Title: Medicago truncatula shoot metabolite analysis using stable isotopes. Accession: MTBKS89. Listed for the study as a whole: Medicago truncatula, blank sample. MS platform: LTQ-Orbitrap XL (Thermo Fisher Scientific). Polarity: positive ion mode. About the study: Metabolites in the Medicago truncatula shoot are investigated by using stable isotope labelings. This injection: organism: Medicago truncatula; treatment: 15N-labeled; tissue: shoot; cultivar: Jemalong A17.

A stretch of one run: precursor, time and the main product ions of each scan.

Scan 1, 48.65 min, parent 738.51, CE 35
m/z 597.47 I 100

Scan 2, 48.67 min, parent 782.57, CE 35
m/z 722.36 I 100
m/z 502.38 I 64
m/z 723.53 I 50
m/z 598.68 I 31
m/z 520.27 I 23
m/z 641.60 I 19
m/z 599.62 I 18
m/z 721.44 I 12
m/z 764.28 I 11
m/z 498.92 I 7
m/z 763.31 I 7
m/z 639.64 I 7
m/z 534.86 I 6
m/z 648.65 I 6

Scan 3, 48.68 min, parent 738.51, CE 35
m/z 597.50 I 100

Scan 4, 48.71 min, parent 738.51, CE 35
m/z 597.46 I 100

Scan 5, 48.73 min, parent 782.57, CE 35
m/z 722.47 I 100
m/z 723.45 I 49
m/z 502.46 I 49
m/z 520.35 I 34
m/z 599.55 I 18
m/z 641.48 I 13
m/z 598.49 I 13
m/z 764.45 I 9
m/z 544.46 I 7
m/z 638.55 I 6
m/z 385.45 I 6
m/z 684.72 I 5
m/z 639.38 I 5
m/z 745.45 I 5

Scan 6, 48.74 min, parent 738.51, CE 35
m/z 597.55 I 100

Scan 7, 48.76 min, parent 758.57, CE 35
m/z 519.45 I 100
m/z 502.70 I 99
m/z 599.49 I 79
m/z 496.44 I 63
m/z 741.71 I 45
m/z 478.42 I 44
m/z 520.49 I 41
m/z 697.38 I 38
m/z 601.37 I 25
m/z 615.70 I 23
m/z 738.75 I 23
m/z 680.64 I 22
m/z 720.72 I 22
m/z 617.56 I 21

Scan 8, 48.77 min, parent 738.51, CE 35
m/z 597.49 I 100

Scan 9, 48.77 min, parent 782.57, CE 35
m/z 724.60 I 100
m/z 503.36 I 98
m/z 521.60 I 76
m/z 723.55 I 59
m/z 520.41 I 55
m/z 642.47 I 51
m/z 765.15 I 48
m/z 513.38 I 46
m/z 600.50 I 39
m/z 502.28 I 38
m/z 578.58 I 30
m/z 633.09 I 28
m/z 609.51 I 27
m/z 437.66 I 27

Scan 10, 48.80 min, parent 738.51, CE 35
m/z 597.46 I 100

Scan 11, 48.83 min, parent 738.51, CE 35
m/z 597.52 I 100

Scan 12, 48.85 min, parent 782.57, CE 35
m/z 722.31 I 100
m/z 502.47 I 77
m/z 723.45 I 61
m/z 641.50 I 48
m/z 520.33 I 34
m/z 598.35 I 21
m/z 640.66 I 17
m/z 599.45 I 14
m/z 721.37 I 12
m/z 764.89 I 12
m/z 746.61 I 10
m/z 385.30 I 10
m/z 597.68 I 10
m/z 659.66 I 9

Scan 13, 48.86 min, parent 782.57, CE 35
m/z 724.39 I 100
m/z 520.44 I 62
m/z 502.46 I 46
m/z 503.36 I 44
m/z 765.56 I 34
m/z 723.14 I 34
m/z 685.84 I 31
m/z 521.34 I 30
m/z 642.52 I 25
m/z 602.54 I 21
m/z 385.96 I 20
m/z 541.42 I 18
m/z 525.58 I 16
m/z 600.39 I 14

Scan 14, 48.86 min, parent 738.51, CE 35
m/z 597.47 I 100

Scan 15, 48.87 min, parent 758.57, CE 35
m/z 519.44 I 100
m/z 502.77 I 87
m/z 496.66 I 73
m/z 599.45 I 64
m/z 478.44 I 39
m/z 721.98 I 35
m/z 740.49 I 34
m/z 616.76 I 33
m/z 615.59 I 32
m/z 697.73 I 27
m/z 662.33 I 27
m/z 741.46 I 24
m/z 661.16 I 18
m/z 614.74 I 18

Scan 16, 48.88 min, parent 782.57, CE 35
m/z 722.53 I 100
m/z 502.46 I 94
m/z 723.48 I 79
m/z 520.43 I 63
m/z 641.34 I 47
m/z 764.54 I 21
m/z 598.63 I 17
m/z 633.94 I 16
m/z 721.26 I 15
m/z 599.54 I 14
m/z 564.38 I 14
m/z 597.83 I 14
m/z 362.38 I 10
m/z 739.35 I 10

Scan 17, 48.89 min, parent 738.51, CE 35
m/z 597.44 I 100

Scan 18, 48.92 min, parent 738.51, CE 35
m/z 597.50 I 100

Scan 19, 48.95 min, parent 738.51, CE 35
m/z 597.46 I 100

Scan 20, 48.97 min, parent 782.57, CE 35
m/z 722.46 I 100
m/z 723.46 I 74
m/z 502.45 I 52
m/z 520.41 I 52
m/z 641.65 I 33
m/z 765.10 I 21
m/z 522.44 I 15
m/z 763.24 I 15
m/z 599.66 I 14
m/z 639.72 I 12
m/z 687.58 I 11
m/z 513.48 I 10
m/z 638.93 I 8
m/z 653.07 I 8

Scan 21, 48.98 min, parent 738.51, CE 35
m/z 597.46 I 100

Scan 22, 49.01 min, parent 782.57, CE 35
m/z 502.44 I 100
m/z 503.49 I 81
m/z 642.56 I 49
m/z 723.58 I 40
m/z 520.71 I 35
m/z 600.36 I 32
m/z 521.51 I 27
m/z 765.54 I 26
m/z 640.52 I 24
m/z 722.19 I 23
m/z 755.74 I 20
m/z 724.72 I 18
m/z 764.65 I 18
m/z 432.39 I 17

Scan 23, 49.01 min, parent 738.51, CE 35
m/z 597.50 I 100

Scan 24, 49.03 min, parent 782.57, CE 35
m/z 722.33 I 100
m/z 502.40 I 47
m/z 723.44 I 37
m/z 520.25 I 23
m/z 641.56 I 20
m/z 598.55 I 18
m/z 599.53 I 15
m/z 525.64 I 8
m/z 527.16 I 7
m/z 617.66 I 6
m/z 707.58 I 5
m/z 764.86 I 5
m/z 437.43 I 4
m/z 603.72 I 4

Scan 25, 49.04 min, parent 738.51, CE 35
m/z 597.50 I 100

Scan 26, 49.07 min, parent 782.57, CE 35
m/z 724.12 I 100
m/z 765.46 I 94
m/z 521.35 I 76
m/z 642.66 I 68
m/z 724.73 I 66
m/z 685.51 I 60
m/z 503.36 I 49
m/z 502.32 I 49
m/z 723.07 I 43
m/z 600.74 I 38
m/z 520.40 I 38
m/z 709.44 I 32
m/z 481.38 I 32
m/z 688.73 I 24

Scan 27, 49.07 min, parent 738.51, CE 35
m/z 597.53 I 100

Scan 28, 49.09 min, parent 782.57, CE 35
m/z 722.52 I 100
m/z 502.34 I 43
m/z 723.51 I 37
m/z 520.43 I 27
m/z 641.59 I 17
m/z 598.50 I 15
m/z 480.47 I 8
m/z 721.49 I 6
m/z 684.74 I 6
m/z 764.65 I 6
m/z 385.64 I 5
m/z 763.66 I 4
m/z 393.82 I 4
m/z 727.64 I 4

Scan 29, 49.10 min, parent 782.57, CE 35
m/z 724.49 I 100
m/z 502.47 I 59
m/z 503.46 I 50
m/z 521.42 I 50
m/z 765.62 I 48
m/z 723.51 I 33
m/z 520.69 I 30
m/z 600.62 I 25
m/z 641.05 I 14
m/z 422.84 I 14
m/z 667.52 I 13
m/z 683.79 I 13
m/z 642.24 I 13
m/z 574.67 I 12

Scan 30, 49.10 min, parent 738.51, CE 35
m/z 597.49 I 100

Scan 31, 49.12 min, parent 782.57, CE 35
m/z 502.46 I 100
m/z 723.42 I 66
m/z 520.43 I 51
m/z 722.46 I 40
m/z 721.61 I 24
m/z 641.55 I 18
m/z 729.38 I 15
m/z 385.58 I 11
m/z 417.42 I 11
m/z 577.65 I 10
m/z 587.26 I 9
m/z 575.67 I 9
m/z 640.63 I 9
m/z 597.63 I 8

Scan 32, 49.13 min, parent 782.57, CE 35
m/z 724.33 I 100
m/z 503.43 I 55
m/z 502.41 I 51
m/z 521.03 I 30
m/z 685.80 I 30
m/z 611.66 I 27
m/z 642.71 I 23
m/z 641.86 I 21
m/z 521.65 I 17
m/z 519.78 I 17
m/z 600.74 I 15
m/z 737.53 I 13
m/z 748.04 I 12
m/z 546.66 I 12

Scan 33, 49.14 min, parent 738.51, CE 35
m/z 597.47 I 100

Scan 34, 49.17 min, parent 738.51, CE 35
m/z 597.48 I 100

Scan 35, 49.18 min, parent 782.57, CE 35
m/z 722.42 I 100
m/z 723.36 I 75
m/z 502.40 I 52
m/z 520.45 I 48
m/z 641.12 I 35
m/z 599.23 I 21
m/z 764.65 I 19
m/z 647.57 I 8
m/z 639.54 I 8
m/z 504.32 I 7
m/z 512.47 I 6
m/z 395.60 I 6
m/z 390.42 I 5
m/z 388.43 I 5

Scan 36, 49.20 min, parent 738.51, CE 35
m/z 597.49 I 100

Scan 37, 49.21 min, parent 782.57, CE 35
m/z 722.41 I 100
m/z 502.56 I 62
m/z 723.56 I 51
m/z 721.77 I 35
m/z 520.34 I 27
m/z 598.44 I 13
m/z 599.59 I 12
m/z 641.73 I 12
m/z 764.77 I 10
m/z 641.08 I 8
m/z 639.15 I 7
m/z 746.14 I 6
m/z 511.27 I 5
m/z 684.64 I 5

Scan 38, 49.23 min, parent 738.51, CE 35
m/z 597.49 I 100

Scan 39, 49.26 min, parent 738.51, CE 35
m/z 597.51 I 100

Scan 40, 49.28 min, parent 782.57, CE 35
m/z 722.26 I 100
m/z 723.54 I 46
m/z 520.35 I 25
m/z 502.28 I 21
m/z 599.59 I 15
m/z 641.29 I 12
m/z 598.54 I 10
m/z 719.41 I 6
m/z 561.72 I 5
m/z 385.38 I 5
m/z 395.54 I 5
m/z 648.09 I 4
m/z 366.32 I 4
m/z 635.81 I 3

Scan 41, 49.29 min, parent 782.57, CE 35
m/z 724.50 I 100
m/z 642.39 I 89
m/z 503.65 I 74
m/z 723.59 I 60
m/z 521.32 I 51
m/z 765.75 I 41
m/z 502.57 I 37
m/z 600.61 I 24
m/z 640.63 I 21
m/z 520.25 I 20
m/z 345.55 I 19
m/z 671.42 I 16
m/z 782.93 I 15
m/z 750.34 I 14

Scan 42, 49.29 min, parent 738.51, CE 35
m/z 597.44 I 100

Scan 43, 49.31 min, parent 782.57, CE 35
m/z 722.47 I 100
m/z 723.44 I 44
m/z 502.50 I 34
m/z 520.46 I 27
m/z 641.55 I 19
m/z 599.32 I 13
m/z 638.63 I 11
m/z 721.71 I 11
m/z 597.97 I 8
m/z 599.93 I 7
m/z 739.52 I 7
m/z 745.91 I 7
m/z 675.39 I 6
m/z 511.29 I 6

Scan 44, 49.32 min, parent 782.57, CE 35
m/z 724.59 I 100
m/z 521.28 I 54
m/z 642.23 I 51
m/z 765.90 I 36
m/z 503.47 I 36
m/z 502.42 I 32
m/z 737.30 I 23
m/z 520.40 I 21
m/z 751.48 I 17
m/z 749.38 I 17
m/z 642.87 I 17
m/z 545.76 I 16
m/z 583.77 I 15
m/z 723.62 I 15

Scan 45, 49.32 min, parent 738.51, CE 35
m/z 597.49 I 100

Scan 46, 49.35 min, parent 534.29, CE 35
m/z 489.15 I 100
m/z 369.20 I 12
m/z 293.12 I 7
m/z 383.25 I 6
m/z 249.26 I 3

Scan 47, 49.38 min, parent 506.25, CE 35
m/z 489.25 I 100
m/z 488.55 I 21
m/z 487.73 I 6
m/z 320.72 I 2
m/z 370.61 I 2
m/z 369.39 I 2

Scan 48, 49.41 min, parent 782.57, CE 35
m/z 724.47 I 100
m/z 723.73 I 61
m/z 765.44 I 54
m/z 520.89 I 49
m/z 503.64 I 47
m/z 642.54 I 47
m/z 502.42 I 37
m/z 600.54 I 32
m/z 521.61 I 24
m/z 685.65 I 18
m/z 721.53 I 15
m/z 557.58 I 14
m/z 533.66 I 13
m/z 696.21 I 12

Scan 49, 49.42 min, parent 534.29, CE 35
m/z 489.10 I 100
m/z 369.16 I 13
m/z 383.14 I 7
m/z 293.20 I 7
m/z 249.14 I 3
m/z 209.22 I 2

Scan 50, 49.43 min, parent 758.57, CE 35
m/z 738.76 I 100
m/z 496.47 I 67
m/z 502.72 I 61
m/z 478.57 I 58
m/z 503.46 I 53
m/z 739.76 I 48
m/z 599.76 I 47
m/z 721.89 I 40
m/z 497.46 I 40
m/z 617.06 I 40
m/z 281.14 I 38
m/z 479.48 I 35
m/z 702.30 I 32
m/z 600.62 I 29

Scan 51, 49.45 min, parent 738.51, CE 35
m/z 597.51 I 100

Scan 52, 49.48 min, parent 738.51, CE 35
m/z 597.46 I 100

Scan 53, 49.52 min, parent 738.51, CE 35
m/z 597.51 I 100

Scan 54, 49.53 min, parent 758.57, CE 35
m/z 599.59 I 100
m/z 496.53 I 94
m/z 615.69 I 90
m/z 478.41 I 83
m/z 502.70 I 77
m/z 739.76 I 73
m/z 616.73 I 65
m/z 601.52 I 58
m/z 614.75 I 44
m/z 503.56 I 44
m/z 257.59 I 41
m/z 647.71 I 41
m/z 488.47 I 41
m/z 740.72 I 37

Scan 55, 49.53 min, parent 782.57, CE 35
m/z 722.48 I 100
m/z 723.49 I 54
m/z 502.58 I 32
m/z 598.57 I 13
m/z 763.63 I 13
m/z 599.50 I 11
m/z 520.37 I 10
m/z 465.63 I 7
m/z 721.48 I 7
m/z 641.36 I 6
m/z 683.61 I 5
m/z 385.59 I 5
m/z 764.79 I 4
m/z 736.50 I 3

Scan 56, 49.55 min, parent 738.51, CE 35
m/z 597.50 I 100

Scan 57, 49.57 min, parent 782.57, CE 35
m/z 722.54 I 100
m/z 723.53 I 67
m/z 502.51 I 49
m/z 641.58 I 22
m/z 598.48 I 19
m/z 520.45 I 19
m/z 764.34 I 14
m/z 599.54 I 12
m/z 739.55 I 11
m/z 721.23 I 10
m/z 616.69 I 7
m/z 498.65 I 7
m/z 385.29 I 7
m/z 409.51 I 7

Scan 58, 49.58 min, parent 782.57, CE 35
m/z 502.27 I 100
m/z 723.42 I 67
m/z 503.47 I 58
m/z 724.43 I 55
m/z 765.63 I 51
m/z 520.55 I 40
m/z 521.47 I 37
m/z 764.54 I 36
m/z 642.55 I 34
m/z 782.64 I 23
m/z 527.82 I 22
m/z 419.52 I 20
m/z 579.55 I 17
m/z 600.34 I 16

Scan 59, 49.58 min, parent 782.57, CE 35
m/z 643.57 I 100
m/z 724.39 I 86
m/z 520.39 I 68
m/z 522.53 I 47
m/z 502.57 I 42
m/z 504.41 I 37
m/z 765.39 I 36
m/z 521.49 I 36
m/z 503.61 I 31
m/z 725.43 I 30
m/z 766.56 I 29
m/z 642.47 I 29
m/z 740.59 I 21
m/z 672.63 I 20

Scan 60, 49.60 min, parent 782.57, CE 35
m/z 723.58 I 100
m/z 722.48 I 99
m/z 599.53 I 47
m/z 502.43 I 43
m/z 764.02 I 32
m/z 721.64 I 30
m/z 641.77 I 24
m/z 520.63 I 21
m/z 520.00 I 15
m/z 690.68 I 10
m/z 647.53 I 10
m/z 598.43 I 10
m/z 747.17 I 9
m/z 663.31 I 8
